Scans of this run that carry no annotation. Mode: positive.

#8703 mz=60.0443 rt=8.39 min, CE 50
strong (>30%): 43.0178 60.0444
weak (<5%): 42.0338 52.8115

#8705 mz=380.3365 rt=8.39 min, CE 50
strong (>30%): 52.7849 58.4191 67.7482 68.8159 72.5306 109.4000 120.7677 147.4118 152.4355 203.4383 244.2896

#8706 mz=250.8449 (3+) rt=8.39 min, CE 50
strong (>30%): 107.0297 179.9169 654.3984

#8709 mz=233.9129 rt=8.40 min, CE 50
strong (>30%): 50.3495 75.3528 75.3819 78.6915 131.2963

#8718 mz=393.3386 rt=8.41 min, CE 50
strong (>30%): 322.2534
medium (5-30%): 51.6772 52.6323 53.6440 55.6866 71.3081 221.7571 251.1686

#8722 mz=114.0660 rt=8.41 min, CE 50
strong (>30%): 44.0494 72.0808 114.0656

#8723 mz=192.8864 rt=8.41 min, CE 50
strong (>30%): 46.3843 60.3903 72.1382 98.1076 112.6042 118.0988 164.8231

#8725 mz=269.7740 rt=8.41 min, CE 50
strong (>30%): 50.4636 75.9492 125.3923 205.6908

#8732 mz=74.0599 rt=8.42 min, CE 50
strong (>30%): 46.0651
medium (5-30%): 74.0601

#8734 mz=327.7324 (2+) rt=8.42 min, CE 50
strong (>30%): 80.9479 89.0152 94.7416 193.5219 319.6060 476.3484 564.2322

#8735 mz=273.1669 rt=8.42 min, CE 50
strong (>30%): 52.9274 167.0731 180.0808 226.9491 269.0267 273.1695

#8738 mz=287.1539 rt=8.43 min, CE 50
strong (>30%): 62.7198 66.5427 79.3813 87.3468 101.2653 177.0678 180.0806 248.3808 275.9458

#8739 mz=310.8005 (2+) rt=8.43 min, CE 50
strong (>30%): 66.2934 68.8863 104.5956 138.8646 149.7799 173.5314 240.4890 388.6828 529.9127

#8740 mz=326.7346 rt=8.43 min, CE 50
strong (>30%): 53.4244 75.0573 79.2992 80.9479 160.3869 296.7304

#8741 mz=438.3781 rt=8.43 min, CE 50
strong (>30%): 76.6169 83.9013 89.0596 124.5364 316.0519

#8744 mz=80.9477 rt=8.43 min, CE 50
strong (>30%): 80.9479
medium (5-30%): 52.1341 71.0470

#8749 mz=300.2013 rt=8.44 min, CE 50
strong (>30%): 75.0867 78.9263 89.0597 266.2639

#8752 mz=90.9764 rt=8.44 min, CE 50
strong (>30%): 40.6831 43.6204

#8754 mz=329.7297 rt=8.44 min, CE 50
strong (>30%): 57.5983 67.3543 75.1158 80.9482 82.9450 145.8497

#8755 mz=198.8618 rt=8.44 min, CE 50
strong (>30%): 74.0966 87.3226
medium (5-30%): 100.0761

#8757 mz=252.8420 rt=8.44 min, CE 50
strong (>30%): 50.3619 66.0588 97.0853 128.5525 130.4089 144.7089

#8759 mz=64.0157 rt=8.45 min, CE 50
strong (>30%): 45.3962 45.8020 53.9189 54.3358 56.0206 64.0158

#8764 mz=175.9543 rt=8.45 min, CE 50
strong (>30%): 56.3862 70.4946 82.6515 97.0885 152.9394

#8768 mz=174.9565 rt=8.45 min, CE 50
strong (>30%): 50.3439 51.8752 52.7150 67.0132 87.2448 92.9038 122.2078

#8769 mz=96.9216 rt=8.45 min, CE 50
strong (>30%): 66.8638

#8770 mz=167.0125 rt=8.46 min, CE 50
strong (>30%): 43.2924 54.5335 70.3585 84.9598 146.5887 158.0857

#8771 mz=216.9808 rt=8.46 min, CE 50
strong (>30%): 80.9478 125.1753 133.6849 183.7673

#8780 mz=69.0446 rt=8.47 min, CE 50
strong (>30%): 69.0446
medium (5-30%): 55.3950

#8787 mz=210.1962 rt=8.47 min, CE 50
strong (>30%): 47.0199 95.1914 134.7323 139.1231 195.2715

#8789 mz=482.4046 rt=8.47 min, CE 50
strong (>30%): 63.7516 89.0599 90.8213 121.5480 184.1468

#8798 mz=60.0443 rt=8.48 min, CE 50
strong (>30%): 43.0178 60.0443
weak (<5%): 41.7547 42.0337 51.2856

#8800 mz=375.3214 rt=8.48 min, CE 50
strong (>30%): 54.7726 75.7100 75.9216 109.3699 140.6745 188.8805 221.6847

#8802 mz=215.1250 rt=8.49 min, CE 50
strong (>30%): 64.1721 72.0820 147.8991 215.1246

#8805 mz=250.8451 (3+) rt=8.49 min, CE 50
strong (>30%): 94.5591 111.3585 131.0232 131.2275 144.9674 376.9008

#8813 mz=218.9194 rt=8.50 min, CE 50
strong (>30%): 82.9449
medium (5-30%): 59.0338 95.0314 141.0313

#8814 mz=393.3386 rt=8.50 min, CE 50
strong (>30%): 322.2531
medium (5-30%): 67.9698 131.8323 347.8729

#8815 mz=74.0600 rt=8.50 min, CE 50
strong (>30%): 46.0651
medium (5-30%): 74.0600

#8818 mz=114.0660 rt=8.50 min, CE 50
strong (>30%): 44.0495 72.0810 114.0663
medium (5-30%): 43.0179 86.0601

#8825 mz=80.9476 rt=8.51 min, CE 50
strong (>30%): 48.0564 61.1712 62.0521 80.9476

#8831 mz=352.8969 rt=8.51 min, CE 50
strong (>30%): 69.4385 80.5529 80.9479 171.7959 216.5846

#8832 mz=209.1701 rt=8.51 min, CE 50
strong (>30%): 74.0786
medium (5-30%): 46.8320 61.0588 67.2261 84.4747 96.5752 96.6914 140.3348

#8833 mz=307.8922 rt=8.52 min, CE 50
strong (>30%): 56.3040 90.9768 93.1867 98.9715

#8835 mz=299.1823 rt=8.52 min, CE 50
strong (>30%): 67.8829 233.9421 240.7784 257.1057

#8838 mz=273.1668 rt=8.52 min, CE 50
strong (>30%): 69.9831 94.0458 94.0968 180.0796 273.1674

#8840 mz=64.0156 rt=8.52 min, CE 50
strong (>30%): 41.6735 51.8533 59.4153 59.8768 60.7732

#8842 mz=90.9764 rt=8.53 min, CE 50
strong (>30%): 43.8649

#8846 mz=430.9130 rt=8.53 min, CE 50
strong (>30%): 90.9766 158.9642 176.9923 228.1530

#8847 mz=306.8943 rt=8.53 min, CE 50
strong (>30%): 90.9768 120.1961 213.9013

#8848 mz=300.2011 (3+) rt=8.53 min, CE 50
strong (>30%): 246.9023 426.3306 461.5639 476.3462

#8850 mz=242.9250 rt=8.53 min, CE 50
strong (>30%): 59.3207 67.6206 79.6450 83.5936 216.2300

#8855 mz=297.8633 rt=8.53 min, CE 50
strong (>30%): 51.3809 61.1727 189.7138 261.8301

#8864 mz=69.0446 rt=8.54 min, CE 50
strong (>30%): 69.0446

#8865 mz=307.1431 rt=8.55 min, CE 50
strong (>30%): 58.3924 89.3187 90.1380 90.9768 102.5816 102.5919 136.2408 155.1941 268.6695

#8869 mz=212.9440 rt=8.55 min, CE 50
strong (>30%): 95.6716 111.6634 117.5715 188.2020

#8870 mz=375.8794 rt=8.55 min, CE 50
strong (>30%): 89.5441 131.7787

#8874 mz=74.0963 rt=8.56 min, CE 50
strong (>30%): 74.0964
medium (5-30%): 46.0651

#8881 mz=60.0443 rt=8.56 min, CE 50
strong (>30%): 43.0178 60.0443
weak (<5%): 42.0337

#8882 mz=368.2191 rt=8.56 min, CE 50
strong (>30%): 57.9528 62.9760 170.9379 216.8683 297.2528

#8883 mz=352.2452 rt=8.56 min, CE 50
strong (>30%): 50.0391 57.8383 119.8278 229.0434 342.6959

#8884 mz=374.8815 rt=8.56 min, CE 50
strong (>30%): 51.1702 58.7021 77.7542 91.2034 93.3056 95.2404 143.3973

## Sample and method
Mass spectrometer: Thermo Orbitrap Exploris 240
Run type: blank
Project: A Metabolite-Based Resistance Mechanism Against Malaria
